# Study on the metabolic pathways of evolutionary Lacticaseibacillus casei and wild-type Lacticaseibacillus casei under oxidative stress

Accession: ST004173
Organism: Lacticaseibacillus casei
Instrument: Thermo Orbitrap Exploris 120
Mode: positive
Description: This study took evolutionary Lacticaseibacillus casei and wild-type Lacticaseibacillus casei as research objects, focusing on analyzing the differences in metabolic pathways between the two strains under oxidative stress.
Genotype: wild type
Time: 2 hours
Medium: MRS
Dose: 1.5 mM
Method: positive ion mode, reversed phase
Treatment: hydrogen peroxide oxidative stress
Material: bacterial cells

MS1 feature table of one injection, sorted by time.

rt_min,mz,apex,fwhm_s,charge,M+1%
3.55,581.2565,2.1e6,2,-,-
3.55,675.3559,1.9e6,4,1,40
3.56,430.3008,7.7e6,2,1,17
3.56,346.2336,6.3e6,4,-,-
3.56,580.3536,2.8e6,3,1,30
3.56,344.2544,5.0e6,2,1,20
3.56,485.2603,3.9e6,1,1,23
3.56,407.2253,3.2e6,2,1,25
3.56,209.1283,2.5e6,3,-,-
3.56,545.7980,2.5e6,2,-,-
3.56,362.2234,2.0e6,2,-,-
3.57,472.2765,1.3e7,4,1,23
3.57,219.1127,7.5e6,2,1,15
3.57,821.3869,3.0e6,2,1,53
3.57,411.1969,2.7e6,3,2,53
3.57,294.6787,2.7e6,2,2,42
3.57,475.2396,2.6e6,3,-,-
3.57,600.2299,2.2e6,3,1,31
3.57,433.2445,1.3e7,2,1,26
3.57,486.2909,9.7e6,3,1,24
3.57,768.3888,9.7e6,2,2,94
3.57,592.7823,3.0e6,3,2,73
3.57,277.1547,2.8e6,2,-,-
3.57,776.3467,2.7e6,2,1,45
3.57,160.0968,2.4e6,2,-,-
3.58,374.2285,1.4e7,3,1,16
3.58,231.1702,7.9e6,2,1,13
3.58,469.2643,6.0e6,3,1,22
3.58,541.2621,4.7e6,2,1,24
3.58,279.1161,2.0e6,2,-,-
3.58,773.9155,5.5e6,3,2,60
3.58,440.2504,2.1e6,2,-,-
3.58,437.2387,2.0e6,3,-,-
3.59,393.2127,3.1e6,2,1,17
3.59,686.4002,2.5e6,2,1,41
3.59,527.3193,2.2e6,2,-,-
3.59,245.1284,2.1e6,2,-,-
3.59,753.3791,2.1e6,2,-,-
3.59,669.8489,1.2e7,2,2,64
3.59,482.2973,3.2e6,3,-,-
3.59,785.8857,2.3e6,2,2,80
3.59,773.3859,2.3e6,5,-,-
3.59,496.3126,2.0e6,3,-,-
3.60,183.0916,6.9e6,2,1,15
3.60,419.2283,4.5e6,3,-,-
3.60,493.2294,2.6e6,2,-,-
3.60,376.2227,2.3e6,3,-,-
3.60,320.6228,2.1e6,2,-,-
3.60,657.2517,1.2e7,3,1,36
3.60,625.2835,2.9e6,2,1,22
3.60,321.1266,2.8e6,2,2,31
3.60,463.1823,2.6e6,4,1,26
3.60,624.3796,2.1e6,3,1,31
3.60,474.3271,8.9e6,2,1,29
3.60,451.2514,3.7e6,3,1,22
3.61,732.3928,1.3e7,2,1,42
3.61,366.6999,1.1e7,2,2,48
3.61,838.4456,6.9e6,3,1,53
3.61,480.2453,5.2e6,2,1,21
3.61,490.2659,4.9e6,2,-,-
3.61,338.2130,3.6e6,3,-,-
3.61,340.1866,4.8e6,6,1,20
3.61,72.0418,2.4e6,2,-,-
3.61,636.3155,2.1e6,3,2,90
3.62,585.2881,4.2e6,2,1,27
3.62,393.2243,4.0e6,2,-,-
3.62,70.1503,2.7e6,1,-,-
3.62,605.2929,2.5e6,2,1,35
3.62,535.2725,2.2e6,3,1,35
3.62,72.0424,1.1e7,1,-,-
3.62,513.2903,1.1e7,2,-,-
3.62,572.2876,5.6e6,3,2,57
3.62,738.4035,5.4e6,2,1,34
3.62,413.2380,3.7e6,3,2,32
3.62,301.1290,2.6e6,2,2,32
3.63,344.2543,1.5e7,3,1,19
3.63,530.3175,1.3e7,3,1,27
3.63,111.0202,5.6e6,8,-,-
3.63,364.2231,4.7e6,2,1,16
3.63,343.1395,3.3e6,2,-,-
3.63,342.6357,2.9e6,2,-,-
3.63,70.1506,6.6e6,2,-,-
3.63,72.1540,4.0e6,1,-,-
3.63,324.6936,3.0e6,2,2,51
3.63,669.3086,1.9e6,2,-,-
3.64,344.1402,2.3e6,2,2,35
3.64,886.5216,2.0e6,2,1,47
3.64,160.0967,9.0e6,2,1,8
3.64,435.2508,7.8e6,3,2,46
3.64,483.2867,4.4e6,4,2,62
3.64,443.7642,2.5e6,3,2,47
3.64,568.7652,2.4e6,2,2,62
3.64,114.0913,2.3e6,2,-,-
3.65,885.4629,3.8e6,3,2,89
3.65,603.3136,3.5e6,3,1,50
3.65,70.7130,2.4e6,2,-,-
3.65,76.9333,2.3e6,2,-,-
3.65,518.3533,1.0e7,2,1,26
3.65,357.2144,7.9e6,2,2,38
3.65,629.3142,4.7e6,2,1,27
